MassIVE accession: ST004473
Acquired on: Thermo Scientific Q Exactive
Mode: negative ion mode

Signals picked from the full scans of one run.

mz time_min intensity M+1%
125.900 13.04 1.2e5 -
276.040 13.04 5.4e4 -
185.082 13.04 4.5e4 -
127.897 13.04 4.4e4 -
173.082 13.04 4.3e4 -
91.921 13.04 4.3e4 -
300.002 13.04 3.9e4 -
214.039 13.04 3.8e4 -
242.098 13.06 1.3e5 -
147.030 13.06 8.8e4 -
89.926 13.06 8.1e4 -
238.000 13.08 4.1e5 -
538.099 13.08 4.1e5 -
192.911 13.08 3.0e5 -
196.902 13.08 1.5e5 -
240.871 13.08 7.7e4 -
203.056 13.08 6.5e4 -
112.040 13.08 6.3e4 -
123.902 13.11 2.8e5 -
118.010 13.11 2.3e5 -
98.987 13.11 1.1e5 -
409.001 13.11 8.6e4 -
271.938 13.11 7.2e4 -
176.933 13.11 7.0e4 -
180.942 13.11 4.8e4 -
79.957 13.13 4.3e5 -
195.927 13.13 4.3e5 -
260.839 13.13 4.0e5 -
101.024 13.13 3.3e5 -
314.877 13.13 2.6e5 -
97.964 13.13 2.3e5 -
176.917 13.13 2.1e5 -
257.845 13.13 1.8e5 -
292.895 13.13 1.3e5 -
98.924 13.13 1.1e5 -
528.950 13.13 1.0e5 -
254.949 13.13 9.8e4 -
95.952 13.13 9.7e4 -
116.035 13.13 7.9e4 -
92.975 13.13 7.6e4 -
612.828 13.13 7.3e4 -
145.051 13.13 7.3e4 -
648.900 13.13 6.8e4 -
470.897 13.13 6.8e4 -
232.883 13.13 6.6e4 -
100.960 13.13 5.8e4 -
215.010 13.13 4.4e4 -
145.087 13.13 4.3e4 -
218.914 13.13 4.1e4 -
220.996 13.13 4.0e4 -
684.971 13.13 4.0e4 -
261.835 13.15 2.6e5 -
218.905 13.15 1.8e5 -
492.879 13.15 1.4e5 -
180.883 13.15 1.1e5 -
132.900 13.15 9.6e4 -
88.004 13.15 9.5e4 -
330.842 13.15 9.2e4 -
178.950 13.15 9.1e4 -
434.826 13.15 8.1e4 -
152.917 13.15 5.8e4 -
338.854 13.15 5.7e4 -
120.938 13.15 4.4e4 -
316.873 13.15 3.9e4 -
136.040 13.15 3.9e4 -
103.040 13.18 2.5e5 -
197.885 13.18 1.8e5 -
456.808 13.18 1.8e5 -
175.937 13.18 1.2e5 -
320.828 13.18 1.2e5 -
156.927 13.18 1.0e5 -
158.939 13.18 9.7e4 -
318.827 13.18 8.8e4 -
317.828 13.18 8.3e4 -
314.829 13.18 8.1e4 -
122.022 13.18 5.7e4 -
226.830 13.18 5.3e4 -
576.757 13.18 5.1e4 -
118.030 13.18 4.7e4 -
270.925 13.20 2.9e5 -
283.044 13.20 2.3e5 -
135.895 13.20 1.9e5 -
238.891 13.20 1.8e5 -
358.841 13.20 1.6e5 -
218.942 13.20 1.3e5 -
294.831 13.20 1.2e5 -
253.914 13.20 1.0e5 -
141.070 13.20 1.0e5 -
95.025 13.20 9.5e4 -
131.071 13.20 8.5e4 -
478.790 13.20 8.2e4 -
342.898 13.20 8.1e4 -
116.969 13.20 8.0e4 -
130.134 13.20 7.5e4 -
143.915 13.20 7.1e4 -
137.892 13.20 6.3e4 -
130.034 13.20 5.9e4 -
322.830 13.20 5.6e4 -
316.827 13.20 5.3e4 -
319.828 13.20 4.8e4 -
225.007 13.20 4.5e4 -
217.976 13.22 3.5e5 -
285.002 13.22 3.1e5 -
173.986 13.22 2.4e5 -
166.014 13.22 2.4e5 -
196.903 13.22 2.4e5 -
200.945 13.22 2.4e5 -
216.854 13.22 2.2e5 -
273.883 13.22 2.1e5 -
112.052 13.22 2.0e5 -
155.976 13.22 1.9e5 -
196.904 13.22 1.9e5 -
88.988 13.22 1.7e5 -
132.923 13.22 1.5e5 -
357.950 13.22 1.3e5 -
260.873 13.22 1.3e5 -
237.953 13.22 1.1e5 -
177.903 13.22 9.8e4 -
122.025 13.22 9.4e4 -
100.926 13.22 8.1e4 -
176.895 13.22 8.0e4 -
379.932 13.22 6.0e4 -
274.880 13.22 5.8e4 -
217.854 13.22 5.3e4 -
270.889 13.22 5.2e4 -
189.040 13.22 5.2e4 -
379.041 13.22 4.9e4 -
137.987 13.22 4.6e4 -
234.958 13.22 4.3e4 -
133.014 13.25 2.5e5 -
100.934 13.25 1.8e5 -
116.921 13.25 1.7e5 -
161.914 13.25 1.3e5 -
259.982 13.25 1.1e5 -
140.964 13.25 9.2e4 -
113.926 13.25 8.2e4 -
116.969 13.25 7.1e4 -
265.011 13.25 7.0e4 -
129.019 13.25 6.1e4 -
175.025 13.25 5.5e4 -
205.072 13.25 5.0e4 -
175.061 13.25 4.9e4 -
259.091 13.27 2.0e5 -
165.019 13.27 1.6e5 -
127.051 13.27 1.3e5 -
141.071 13.27 9.9e4 -
222.036 13.27 8.8e4 -
221.053 13.27 8.5e4 -
130.040 13.27 8.0e4 -
167.044 13.27 8.0e4 -
195.089 13.27 7.8e4 -
249.987 13.27 7.1e4 -
227.065 13.27 5.8e4 -
334.177 13.27 5.2e4 -
214.039 13.27 5.2e4 -
173.009 13.27 3.9e4 -
304.135 13.30 2.2e5 -
292.016 13.30 1.2e5 -
156.028 13.30 8.5e4 -
286.102 13.30 4.1e4 -
203.028 13.32 1.2e5 -
245.997 13.32 3.8e4 -
74.044 13.34 7.6e4 -
114.020 13.34 7.2e4 -
127.015 13.37 1.1e5 -
245.967 13.37 6.3e4 -
159.023 13.37 4.2e4 -
245.075 13.39 3.7e5 8
223.985 13.39 1.3e5 -
140.963 13.39 1.1e5 -
116.032 13.39 5.9e4 -
203.960 13.39 5.6e4 -
267.058 13.39 4.8e4 -
115.004 13.39 4.6e4 -
102.020 13.39 4.2e4 -
191.056 13.39 3.9e4 -
290.119 13.41 3.7e5 -
253.042 13.41 7.6e4 -
159.085 13.41 6.3e4 -
159.971 13.41 6.3e4 -
130.051 13.41 4.5e4 -
126.017 13.41 3.7e4 -
188.018 13.44 8.5e4 -
279.997 13.44 6.6e4 -
105.032 13.44 5.9e4 -
166.036 13.44 5.6e4 -
191.069 13.44 4.9e4 -
219.976 13.44 4.5e4 -
186.038 13.46 3.8e5 -
189.013 13.46 3.6e5 -
278.001 13.46 3.6e5 -
104.069 13.46 2.2e5 -
144.028 13.46 1.7e5 -
208.020 13.46 1.6e5 -
231.982 13.46 1.0e5 -
202.003 13.46 6.1e4 -
275.024 13.46 5.0e4 -
268.042 13.46 4.7e4 -
108.029 13.46 4.4e4 -
112.999 13.46 4.1e4 -
248.013 13.46 3.9e4 -
118.010 13.46 3.7e4 -
77.015 13.49 2.2e5 -
300.193 13.49 1.5e5 21
156.895 13.49 1.5e5 -
141.070 13.49 9.5e4 -
158.893 13.49 8.6e4 -
239.871 13.49 8.3e4 -
159.993 13.49 5.7e4 -
333.059 13.49 5.6e4 -
116.112 13.49 5.5e4 -
145.070 13.49 4.6e4 -
162.893 13.51 2.2e5 -
90.971 13.51 2.1e5 -
159.894 13.51 1.6e5 -
164.895 13.51 8.1e4 -
242.080 13.54 2.6e5 -
240.871 13.54 2.4e5 -
160.893 13.54 1.5e5 -
238.870 13.54 1.5e5 -
237.871 13.54 1.5e5 -
234.872 13.54 1.3e5 -
161.894 13.54 8.8e4 -
242.873 13.54 7.9e4 -
236.871 13.54 7.6e4 -
171.006 13.54 6.4e4 -
202.029 13.54 5.7e4 -
226.103 13.54 5.7e4 -
144.067 13.54 5.1e4 -
346.056 13.54 4.5e4 -
132.030 13.54 4.3e4 -
116.043 13.54 3.7e4 -
132.982 13.56 2.7e5 -
256.996 13.56 3.7e4 -
284.920 13.58 4.2e4 -
118.927 13.61 2.4e5 -
314.930 13.61 1.1e5 19
194.820 13.61 4.5e4 -
195.051 13.61 4.4e4 -
350.861 13.61 4.2e4 -
407.090 13.63 1.8e5 -
116.969 13.63 1.2e5 -
194.993 13.63 7.9e4 -
130.135 13.63 7.5e4 -
240.014 13.70 4.0e4 -
280.043 13.75 6.8e4 -
104.070 13.75 4.1e4 -
300.991 13.78 1.2e5 -
354.958 13.80 2.1e5 -
343.002 13.80 9.8e4 -
99.009 13.80 7.9e4 -
501.022 13.80 6.9e4 -
523.004 13.80 6.3e4 -
544.986 13.80 5.9e4 -
151.985 13.80 5.0e4 -
242.052 13.82 4.2e5 7
161.045 13.82 4.2e5 6
278.981 13.82 2.2e5 -
120.012 13.82 2.1e5 -
284.099 13.82 1.8e5 -
286.177 13.82 9.9e4 -
215.033 13.82 9.8e4 -
356.953 13.82 9.1e4 -
125.024 13.82 9.0e4 -
298.114 13.82 8.6e4 -
240.016 13.82 7.3e4 -
366.963 13.82 6.8e4 -
201.038 13.82 6.1e4 -
283.030 13.82 5.8e4 -
217.030 13.82 3.8e4 -
382.994 13.82 3.7e4 -
97.029 13.82 3.7e4 -
130.040 13.87 5.5e4 -
320.048 13.90 5.5e4 -
238.900 13.90 4.4e4 -
229.093 13.92 3.8e5 -
96.977 13.92 1.8e5 -
435.152 13.92 1.4e5 -
458.192 13.92 1.1e5 -
615.155 13.92 8.9e4 -
593.173 13.92 8.7e4 -
471.085 13.92 7.1e4 -
391.123 13.92 5.7e4 -
453.075 13.92 4.3e4 -
228.090 13.92 4.0e4 -
415.142 13.94 2.6e5 -
412.167 13.94 1.7e5 -
335.139 13.94 1.4e5 -
389.126 13.94 1.3e5 -
95.010 13.94 8.1e4 -
375.131 13.94 6.8e4 -
495.173 13.94 5.3e4 -
472.208 13.94 5.2e4 -
418.149 13.94 4.1e4 -
311.097 13.94 4.0e4 -
352.146 13.97 2.9e5 -
251.075 13.97 5.4e4 -
355.154 13.97 5.0e4 -
291.122 13.97 3.9e4 -
208.935 13.99 4.5e4 -
106.041 14.04 2.7e5 -
107.036 14.04 4.9e4 -
140.963 14.09 8.4e4 -
116.032 14.09 3.7e4 -
94.951 14.11 9.5e4 -
156.998 14.21 1.0e5 -
130.135 14.23 4.8e4 -
94.951 14.28 9.9e4 -
140.964 14.28 8.0e4 -
141.070 14.33 8.3e4 -
313.172 14.41 2.7e5 6
258.921 14.41 4.1e4 -
95.010 14.43 1.0e5 -
155.947 14.43 7.7e4 -
121.014 14.48 6.6e4 -
116.035 14.48 4.8e4 -
156.998 14.50 9.6e4 -
156.944 14.50 4.8e4 -
244.130 14.53 1.1e5 -
336.899 14.53 4.5e4 -
174.955 14.55 8.4e4 -
198.954 14.58 6.8e4 -
340.924 14.58 4.5e4 -
196.994 14.60 2.3e5 -
232.979 14.60 1.5e5 -
121.014 14.63 6.0e4 -
94.951 14.65 1.1e5 -
140.963 14.65 8.4e4 -
280.957 14.70 4.3e4 -
141.071 14.72 8.4e4 -
99.009 14.72 4.1e4 -
116.035 14.80 4.4e4 -
95.010 14.82 1.0e5 -
174.955 14.82 7.8e4 -
341.177 14.87 1.6e5 8
144.975 14.87 6.5e4 -
116.035 14.90 5.0e4 -
140.964 14.92 8.3e4 -
156.998 15.00 9.0e4 -
94.951 15.03 1.1e5 -
313.171 15.04 2.3e5 7
176.984 15.04 1.4e5 -
232.925 15.04 1.3e5 -
254.961 15.04 5.0e4 -
194.940 15.05 4.4e4 -
173.957 15.07 1.3e5 -
96.985 15.07 6.3e4 -
95.010 15.09 1.0e5 -
156.998 15.09 9.2e4 -
100.986 15.13 1.2e5 -
121.014 15.16 6.2e4 -
95.010 15.17 1.0e5 -
276.932 15.17 4.4e4 -
116.035 15.17 4.1e4 -
134.973 15.21 6.3e4 -
156.998 15.27 9.2e4 -
130.135 15.29 3.7e4 -
94.951 15.37 9.9e4 -
140.964 15.37 8.9e4 -
101.981 15.38 8.9e4 -
156.998 15.43 9.5e4 -
141.071 15.43 8.7e4 -
99.009 15.43 3.8e4 -
121.014 15.48 5.6e4 -
145.971 15.48 5.5e4 -
162.960 15.50 1.9e5 -
181.009 15.51 3.2e5 -
140.963 15.57 9.6e4 -
204.971 15.59 2.1e5 -
143.991 15.60 1.6e5 -
207.945 15.60 3.7e4 -
156.998 15.61 8.8e4 -
286.974 15.61 5.5e4 -
123.989 15.64 4.8e4 -
223.020 15.65 1.2e5 -
270.943 15.65 8.1e4 -
228.932 15.68 1.2e5 -
99.009 15.68 3.8e4 -
246.981 15.72 1.2e5 -
188.939 15.73 1.0e5 -
121.014 15.73 4.9e4 -
114.936 15.79 6.5e4 -
140.963 15.82 9.7e4 -
141.071 15.84 8.1e4 -
116.035 15.85 5.2e4 -
141.070 15.88 8.7e4 -
278.932 15.89 5.0e4 -
282.958 15.91 8.6e4 -
116.035 15.92 4.8e4 -
121.014 15.92 4.2e4 -
313.931 15.94 1.2e5 -
237.950 15.94 6.5e4 -
247.990 15.94 4.2e4 -
96.976 15.95 1.1e5 -
141.071 15.96 6.3e4 -
200.955 15.96 5.2e4 -
116.035 15.97 5.9e4 -
97.000 15.98 7.7e4 -
95.011 15.98 6.1e4 -
121.014 16.00 4.3e4 -
